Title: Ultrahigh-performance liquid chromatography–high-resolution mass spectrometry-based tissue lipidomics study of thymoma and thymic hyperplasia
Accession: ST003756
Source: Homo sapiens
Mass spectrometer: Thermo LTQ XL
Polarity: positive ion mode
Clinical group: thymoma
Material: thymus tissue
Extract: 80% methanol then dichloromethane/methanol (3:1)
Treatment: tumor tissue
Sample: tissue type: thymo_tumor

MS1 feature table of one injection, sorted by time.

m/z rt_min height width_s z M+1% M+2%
808.656 5.81 1.6e4 16 - - -
122.096 5.81 1.3e4 43 - - -
745.577 5.81 1.3e4 14 - - -
837.545 5.81 1.1e4 24 - - -
808.542 5.83 4.8e4 12 - - -
806.687 5.83 2.7e4 5 1 50 -
806.453 5.83 2.4e4 14 1 45 -
808.707 5.83 1.3e4 7 - - -
806.631 5.84 5.2e4 13 - - -
810.610 5.84 3.4e4 22 - - -
200.123 5.84 2.2e4 5 - - -
696.496 5.84 2.1e4 11 - - -
806.412 5.84 2.0e4 14 - - -
806.761 5.84 1.6e4 6 - - -
922.536 5.84 1.4e4 13 - - -
718.582 5.84 1.3e4 13 - - -
845.527 5.84 1.2e4 14 - - -
808.736 5.84 1.2e4 5 - - -
804.564 5.84 1.2e4 12 1 80 -
784.602 5.84 1.2e4 17 - - -
828.550 5.86 5.9e4 14 - - -
806.871 5.86 1.2e4 8 - - -
810.542 5.86 1.1e4 6 - - -
198.257 5.87 3.6e4 11 - - -
760.513 5.87 3.5e4 20 1 38 -
201.645 5.87 3.2e4 17 2 42 -
806.348 5.87 1.4e4 13 - - -
966.012 5.87 1.3e4 8 - - -
825.543 5.87 1.3e4 7 - - -
422.762 5.87 1.1e4 12 - - -
835.530 5.87 1.1e4 27 - - -
862.559 5.87 1.1e4 16 - - -
1194.816 5.89 6.6e4 12 1 76 -
848.615 5.89 3.7e4 15 1 59 19
807.622 5.89 3.6e4 15 1 69 70
714.507 5.89 2.8e4 30 1 40 -
807.634 5.89 2.3e4 16 - - -
201.896 5.89 1.7e4 16 - - -
844.523 5.89 1.7e4 16 - - -
806.481 5.90 3.2e4 14 1 53 38
806.423 5.90 2.1e4 15 - - -
783.611 5.90 1.2e4 6 - - -
1189.908 5.90 1.1e4 9 1 74 -
806.295 5.90 1.0e4 11 2 109 -
790.540 5.92 9.0e4 14 - - -
808.617 5.92 6.8e4 11 1 37 -
806.673 5.92 4.0e4 9 1 53 35
806.463 5.92 3.7e4 10 1 46 -
832.625 5.92 3.6e4 4 1 52 -
772.575 5.92 3.4e4 13 - - -
832.540 5.92 2.6e4 7 1 75 -
200.124 5.92 2.6e4 17 - - -
742.528 5.92 2.6e4 15 - - -
756.588 5.92 2.5e4 4 - - -
836.542 5.92 1.9e4 25 - - -
821.586 5.92 1.6e4 21 - - -
384.360 5.92 1.5e4 15 - - -
858.645 5.92 1.3e4 12 - - -
836.595 5.92 1.2e4 15 - - -
697.501 5.92 1.2e4 12 - - -
878.616 5.92 1.0e4 14 - - -
807.538 5.93 6.6e4 14 - - -
808.625 5.93 3.9e4 10 1 64 -
198.259 5.93 3.5e4 12 - - -
808.659 5.93 1.6e4 12 - - -
746.512 5.95 4.8e4 13 1 50 -
770.589 5.95 1.2e4 5 - - -
806.617 5.96 9.5e4 13 - - -
102.091 5.96 5.4e4 154 - - -
791.543 5.96 4.5e4 14 - - -
786.529 5.96 3.4e4 14 - - -
820.583 5.96 3.2e4 18 - - -
1196.823 5.96 2.8e4 12 - - -
806.441 5.96 2.4e4 14 - - -
806.716 5.96 1.7e4 12 - - -
807.704 5.96 1.4e4 10 - - -
806.769 5.96 1.3e4 17 - - -
806.368 5.96 1.3e4 13 - - -
806.653 5.98 4.5e4 13 - - -
829.552 5.98 3.1e4 16 - - -
832.666 5.98 1.3e4 10 - - -
1024.675 5.99 2.8e4 12 1 59 35
881.585 5.99 1.4e4 9 - - -
832.506 5.99 1.3e4 5 - - -
555.545 5.99 1.3e4 5 - - -
832.612 6.01 4.6e4 13 - - -
842.607 6.01 2.8e4 9 1 38 -
832.629 6.01 2.7e4 11 - - -
858.630 6.01 2.0e4 4 - - -
806.676 6.01 1.9e4 5 - - -
752.521 6.01 1.6e4 8 1 56 -
492.476 6.01 1.5e4 5 - - -
782.538 6.01 1.4e4 6 - - -
810.572 6.01 1.2e4 4 - - -
756.524 6.01 1.1e4 6 - - -
884.614 6.02 4.6e4 18 1 48 14
833.560 6.02 1.3e4 19 - - -
904.591 6.04 7.3e4 12 1 54 13
750.564 6.05 1.8e4 17 1 47 -
703.475 6.08 4.4e4 16 1 56 -
703.714 6.08 4.2e4 10 1 31 -
703.446 6.08 3.5e4 15 1 53 -
809.568 6.08 3.2e4 6 - - -
890.573 6.08 2.9e4 12 1 58 -
774.542 6.08 2.5e4 15 - - -
787.530 6.08 2.3e4 26 - - -
704.472 6.08 2.2e4 12 - - -
703.811 6.08 2.1e4 14 - - -
703.350 6.08 2.0e4 12 - - -
703.253 6.08 1.6e4 11 - - -
703.667 6.10 7.4e4 13 1 42 16
703.484 6.10 6.3e4 11 1 39 -
703.758 6.10 3.5e4 4 1 44 51
703.430 6.10 3.2e4 14 3 71 -
685.566 6.10 2.6e4 14 - - -
703.801 6.10 2.3e4 8 2 54 -
703.339 6.10 1.6e4 17 2 126 -
703.239 6.10 1.3e4 11 - - -
704.047 6.10 1.2e4 9 3 114 -
704.169 6.10 1.1e4 11 - - -
706.561 6.11 5.9e4 12 - - -
704.520 6.11 5.0e4 15 - - -
715.551 6.11 3.2e4 11 2 92 -
176.147 6.11 2.3e4 19 - - -
703.900 6.11 2.3e4 6 2 70 -
704.731 6.11 1.9e4 7 - - -
704.036 6.11 1.7e4 7 3 80 -
706.493 6.11 1.7e4 12 - - -
703.370 6.11 1.6e4 12 2 121 -
703.962 6.11 1.5e4 11 3 84 -
705.398 6.11 1.4e4 11 - - -
703.920 6.11 1.4e4 5 - - -
703.229 6.11 1.4e4 8 - - -
702.576 6.11 1.3e4 11 - - -
704.199 6.11 1.3e4 12 - - -
703.159 6.11 1.2e4 10 - - -
709.028 6.11 1.2e4 15 - - -
704.368 6.11 1.2e4 9 3 156 -
704.214 6.11 1.1e4 9 2 122 -
175.896 6.13 5.2e4 18 2 14 -
722.547 6.13 3.2e4 9 1 39 -
707.580 6.13 3.2e4 15 - - -
176.022 6.13 2.4e4 12 - - -
371.265 6.13 2.0e4 10 - - -
703.298 6.13 1.6e4 12 - - -
703.265 6.13 1.5e4 12 1 63 -
703.148 6.13 1.4e4 12 1 68 -
176.637 6.13 1.2e4 12 - - -
724.029 6.13 1.1e4 4 - - -
798.543 6.13 1.1e4 13 - - -
890.592 6.13 1.1e4 6 - - -
709.545 6.14 4.5e4 12 1 17 -
704.506 6.14 2.9e4 17 - - -
707.521 6.14 2.1e4 9 - - -
775.544 6.14 1.6e4 6 - - -
704.741 6.14 1.6e4 7 - - -
703.933 6.14 1.5e4 15 - - -
703.956 6.14 1.4e4 7 2 124 -
703.976 6.14 1.4e4 8 3 75 -
156.241 6.14 1.4e4 7 - - -
705.723 6.14 1.3e4 5 - - -
703.221 6.14 1.3e4 8 1 53 -
698.191 6.14 1.1e4 14 - - -
176.266 6.14 1.0e4 8 - - -
809.569 6.16 2.0e4 7 - - -
703.941 6.16 1.6e4 12 2 89 -
707.569 6.16 1.6e4 10 - - -
703.208 6.16 1.4e4 6 - - -
876.574 6.16 1.2e4 9 - - -
705.474 6.16 1.2e4 8 - - -
774.552 6.16 1.1e4 6 - - -
703.639 6.17 9.7e4 16 1 26 -
703.509 6.17 6.0e4 16 1 49 20
773.538 6.17 4.8e4 14 - - -
704.642 6.17 3.7e4 16 - - -
816.588 6.17 3.2e4 18 1 72 -
704.498 6.17 2.2e4 17 1 43 -
703.822 6.17 2.1e4 11 - - -
704.023 6.17 1.6e4 12 - - -
1066.834 6.17 1.6e4 8 2 90 -
706.479 6.17 1.5e4 13 - - -
703.288 6.17 1.4e4 11 - - -
705.533 6.17 1.4e4 12 - - -
888.594 6.17 1.3e4 9 - - -
703.127 6.17 1.3e4 6 - - -
703.918 6.17 1.1e4 6 - - -
703.646 6.19 6.5e4 16 1 39 -
708.558 6.19 3.6e4 12 - - -
728.519 6.19 2.1e4 11 - - -
703.327 6.19 1.8e4 10 2 107 -
776.579 6.19 1.8e4 12 1 66 -
703.310 6.19 1.7e4 14 1 48 -
703.865 6.19 1.6e4 14 - - -
703.879 6.19 1.5e4 9 2 107 -
704.121 6.19 1.5e4 9 3 98 -
705.388 6.19 1.3e4 5 - - -
703.517 6.20 9.3e4 16 - - -
706.518 6.20 5.8e4 12 - - -
703.683 6.20 4.3e4 15 1 35 -
703.704 6.20 3.6e4 16 - - -
